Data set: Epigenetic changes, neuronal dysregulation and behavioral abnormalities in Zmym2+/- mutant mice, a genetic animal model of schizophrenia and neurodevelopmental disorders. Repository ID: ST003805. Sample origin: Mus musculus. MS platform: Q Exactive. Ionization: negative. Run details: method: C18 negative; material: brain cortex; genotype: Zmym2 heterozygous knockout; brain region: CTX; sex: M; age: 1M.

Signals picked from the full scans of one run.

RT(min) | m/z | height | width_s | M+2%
7.18 | 122.976 | 9.1e5 | 4 | -
7.18 | 109.004 | 9.9e5 | 2 | -
7.18 | 117.929 | 6.9e5 | 4 | -
7.19 | 215.129 | 4.6e5 | 12 | -
7.20 | 98.956 | 7.0e5 | 2 | -
7.21 | 112.986 | 1.2e6 | 4 | -
7.23 | 150.963 | 3.2e5 | 154 | -
7.23 | 122.976 | 9.8e5 | 2 | -
7.25 | 140.986 | 6.3e5 | 2 | -
7.25 | 146.962 | 3.6e5 | 6 | -
7.25 | 112.986 | 1.4e6 | 12 | -
7.25 | 109.004 | 1.3e6 | 6 | -
7.25 | 191.946 | 8.0e5 | 550 | -
7.25 | 98.956 | 7.5e5 | 2 | -
7.25 | 117.929 | 7.0e5 | 2 | -
7.25 | 134.894 | 3.4e5 | 68 | -
7.26 | 87.925 | 5.5e5 | 29 | -
7.27 | 88.988 | 8.8e5 | 9 | -
7.27 | 187.905 | 5.6e5 | 571 | -
7.27 | 146.962 | 3.9e5 | 1 | -
7.27 | 122.976 | 9.2e5 | 1 | -
7.27 | 117.929 | 6.7e5 | 4 | -
7.27 | 143.915 | 3.0e5 | 541 | -
7.28 | 138.970 | 4.0e5 | 9 | -
7.32 | 122.976 | 9.3e5 | 3 | -
7.32 | 405.010 | 8.0e5 | 29 | -
7.32 | 98.956 | 7.8e5 | 4 | -
7.32 | 146.962 | 3.2e5 | 6 | -
7.33 | 109.004 | 1.1e6 | 5 | -
7.35 | 98.956 | 7.0e5 | 2 | -
7.36 | 122.976 | 8.7e5 | 2 | -
7.36 | 98.956 | 7.3e5 | 3 | -
7.40 | 109.004 | 1.0e6 | 3 | -
7.40 | 98.956 | 7.2e5 | 2 | -
7.40 | 146.962 | 3.6e5 | 3 | -
7.42 | 117.929 | 6.7e5 | 6 | -
7.43 | 122.976 | 9.6e5 | 5 | -
7.43 | 98.956 | 7.8e5 | 4 | -
7.43 | 140.986 | 7.1e5 | 12 | -
7.43 | 138.970 | 3.9e5 | 12 | -
7.46 | 112.986 | 1.2e6 | 1 | -
7.46 | 122.976 | 8.8e5 | 1 | -
7.46 | 265.071 | 5.4e5 | 36 | -
7.46 | 88.988 | 8.3e5 | 4 | -
7.47 | 117.929 | 6.7e5 | 2 | -
7.47 | 122.976 | 8.6e5 | 1 | -
7.47 | 98.956 | 7.7e5 | 2 | -
7.48 | 87.925 | 5.3e5 | 4 | -
7.50 | 242.176 | 2.3e6 | 8 | -
7.52 | 122.976 | 9.0e5 | 1 | -
7.53 | 98.956 | 7.3e5 | 3 | -
7.53 | 140.986 | 6.2e5 | 7 | -
7.54 | 122.976 | 9.2e5 | 5 | -
7.56 | 112.986 | 1.2e6 | 7 | -
7.56 | 88.988 | 8.0e5 | 11 | -
7.56 | 87.925 | 5.2e5 | 7 | -
7.57 | 117.929 | 6.9e5 | 3 | -
7.60 | 117.929 | 6.9e5 | 1 | -
7.61 | 109.004 | 1.2e6 | 9 | -
7.61 | 122.976 | 9.0e5 | 2 | -
7.61 | 146.962 | 3.4e5 | 7 | -
7.64 | 98.956 | 7.6e5 | 4 | -
7.64 | 117.929 | 7.1e5 | 3 | -
7.64 | 87.925 | 5.1e5 | 6 | -
7.64 | 138.970 | 4.5e5 | 9 | -
7.64 | 140.986 | 6.0e5 | 5 | -
7.66 | 98.956 | 6.9e5 | 1 | -
7.66 | 117.929 | 6.5e5 | 1 | -
7.69 | 98.956 | 7.6e5 | 2 | -
7.69 | 117.019 | 4.2e5 | 53 | -
7.69 | 112.986 | 1.3e6 | 3 | -
7.69 | 122.976 | 9.2e5 | 6 | -
7.69 | 88.988 | 7.5e5 | 3 | -
7.69 | 140.986 | 6.3e5 | 5 | -
7.69 | 146.962 | 3.6e5 | 8 | -
7.70 | 138.970 | 3.6e5 | 4 | -
7.72 | 117.929 | 6.9e5 | 7 | -
7.76 | 353.233 | 1.8e6 | 3 | 3
7.76 | 140.986 | 6.1e5 | 1 | -
7.77 | 122.976 | 9.0e5 | 2 | -
7.77 | 87.925 | 5.5e5 | 5 | -
7.77 | 146.962 | 3.5e5 | 8 | -
7.78 | 122.976 | 9.5e5 | 8 | -
7.78 | 88.988 | 8.6e5 | 15 | -
7.78 | 98.956 | 7.4e5 | 4 | -
7.78 | 391.212 | 7.1e5 | 3 | -
7.80 | 112.986 | 1.1e6 | 3 | -
7.81 | 117.929 | 6.4e5 | 2 | -
7.84 | 117.929 | 6.7e5 | 2 | -
7.85 | 112.986 | 1.1e6 | 1 | -
7.86 | 117.929 | 6.9e5 | 3 | -
7.87 | 112.986 | 1.3e6 | 2 | -
7.90 | 112.986 | 1.0e6 | 2 | -
7.93 | 98.956 | 7.3e5 | 5 | -
7.94 | 112.986 | 1.2e6 | 2 | -
7.94 | 103.920 | 3.9e5 | 102 | -
7.95 | 174.956 | 1.9e6 | 94 | -
7.95 | 117.929 | 7.3e5 | 4 | -
7.95 | 112.986 | 1.3e6 | 3 | -
7.95 | 122.976 | 9.9e5 | 5 | -
7.95 | 140.986 | 6.6e5 | 12 | -
7.95 | 138.970 | 4.1e5 | 16 | -
7.95 | 241.144 | 2.8e5 | 3 | -
7.96 | 351.217 | 3.9e5 | 3 | -
7.96 | 98.956 | 6.7e5 | 2 | -
7.98 | 122.976 | 9.9e5 | 2 | -
7.98 | 140.986 | 6.0e5 | 2 | -
8.00 | 229.144 | 7.3e5 | 12 | -
8.00 | 98.956 | 6.7e5 | 1 | -
8.00 | 114.934 | 3.5e5 | 130 | -
8.00 | 146.962 | 3.2e5 | 2 | -
8.02 | 117.929 | 7.1e5 | 5 | -
8.03 | 98.956 | 6.8e5 | 2 | -
8.03 | 146.962 | 3.5e5 | 4 | -
8.04 | 122.976 | 9.3e5 | 3 | -
8.04 | 138.970 | 3.7e5 | 5 | -
8.06 | 117.929 | 7.4e5 | 3 | -
8.10 | 98.956 | 7.3e5 | 4 | -
8.10 | 146.962 | 3.4e5 | 3 | -
8.11 | 138.970 | 3.7e5 | 3 | -
8.11 | 122.976 | 9.1e5 | 3 | -
8.13 | 188.912 | 3.1e5 | 531 | -
8.13 | 172.991 | 2.2e6 | 629 | -
8.13 | 112.986 | 1.3e6 | 2 | -
8.13 | 122.976 | 9.1e5 | 3 | -
8.13 | 117.929 | 7.3e5 | 4 | -
8.13 | 88.988 | 7.0e5 | 9 | -
8.13 | 150.963 | 3.8e5 | 53 | -
8.14 | 140.986 | 6.2e5 | 10 | -
8.16 | 146.962 | 2.9e5 | 1 | -
8.18 | 122.976 | 8.4e5 | 1 | -
8.19 | 333.207 | 1.6e6 | 3 | 3
8.19 | 315.196 | 1.2e6 | 3 | -
8.19 | 233.118 | 8.0e5 | 3 | -
8.19 | 419.204 | 4.8e5 | 3 | -
8.20 | 122.976 | 9.0e5 | 2 | -
8.20 | 117.929 | 7.8e5 | 4 | -
8.20 | 140.986 | 5.9e5 | 7 | -
8.21 | 112.986 | 1.2e6 | 6 | -
8.21 | 98.956 | 7.1e5 | 3 | -
8.23 | 146.962 | 3.0e5 | 4 | -
8.27 | 117.929 | 6.9e5 | 3 | -
8.27 | 112.986 | 1.2e6 | 3 | -
8.27 | 122.976 | 9.1e5 | 4 | -
8.27 | 98.956 | 6.9e5 | 5 | -
8.27 | 88.988 | 6.8e5 | 2 | -
8.27 | 138.970 | 3.7e5 | 12 | -
8.30 | 146.962 | 3.3e5 | 5 | -
8.31 | 140.986 | 5.8e5 | 1 | -
8.32 | 88.988 | 7.3e5 | 1 | -
8.32 | 347.222 | 7.9e5 | 3 | -
8.33 | 112.986 | 1.2e6 | 3 | -
8.33 | 117.929 | 7.7e5 | 3 | -
8.33 | 215.165 | 7.1e5 | 11 | -
8.33 | 88.988 | 6.9e5 | 1 | -
8.33 | 433.220 | 4.4e5 | 3 | -
8.33 | 150.970 | 3.1e5 | 141 | -
8.33 | 98.956 | 7.7e5 | 3 | -
8.33 | 140.986 | 5.9e5 | 2 | -
8.36 | 112.986 | 1.3e6 | 8 | -
8.36 | 122.976 | 1.1e6 | 5 | -
8.36 | 305.081 | 7.4e5 | 3 | -
8.36 | 88.988 | 7.2e5 | 1 | -
8.36 | 117.929 | 7.2e5 | 2 | -
8.36 | 213.078 | 6.4e5 | 741 | 5
8.36 | 87.925 | 5.2e5 | 22 | -
8.36 | 138.970 | 4.0e5 | 15 | -
8.36 | 150.963 | 3.6e5 | 25 | -
8.36 | 146.962 | 3.1e5 | 4 | -
8.39 | 117.929 | 8.0e5 | 3 | -
8.39 | 98.956 | 6.8e5 | 2 | -
8.39 | 88.988 | 6.6e5 | 2 | -
8.39 | 146.962 | 3.2e5 | 6 | -
8.44 | 98.956 | 6.6e5 | 4 | -
8.45 | 349.238 | 7.8e5 | 3 | -
8.45 | 435.236 | 6.0e5 | 2 | -
8.45 | 235.133 | 4.9e5 | 3 | -
8.46 | 386.096 | 5.5e5 | 6 | -
8.46 | 331.227 | 4.5e5 | 3 | -
8.46 | 365.233 | 3.6e5 | 3 | -
8.46 | 430.244 | 3.2e5 | 3 | -
8.46 | 88.988 | 7.8e5 | 5 | -
8.46 | 98.956 | 6.8e5 | 3 | -
8.46 | 140.986 | 6.2e5 | 3 | -
8.47 | 385.092 | 2.6e6 | 6 | -
8.49 | 140.986 | 5.8e5 | 2 | -
8.49 | 114.934 | 3.5e5 | 17 | -
8.49 | 146.962 | 3.1e5 | 3 | -
8.50 | 214.070 | 2.8e5 | 596 | -
8.51 | 112.986 | 1.3e6 | 2 | -
8.51 | 122.976 | 1.0e6 | 5 | -
8.51 | 117.929 | 8.2e5 | 5 | -
8.55 | 122.976 | 9.4e5 | 4 | -
8.55 | 140.986 | 5.5e5 | 5 | -
8.55 | 146.962 | 3.2e5 | 2 | -
8.55 | 72.993 | 3.0e5 | 37 | -
8.56 | 112.986 | 1.2e6 | 1 | -
8.57 | 112.986 | 1.1e6 | 2 | -
8.57 | 117.929 | 7.1e5 | 2 | -
8.61 | 112.986 | 1.1e6 | 2 | -
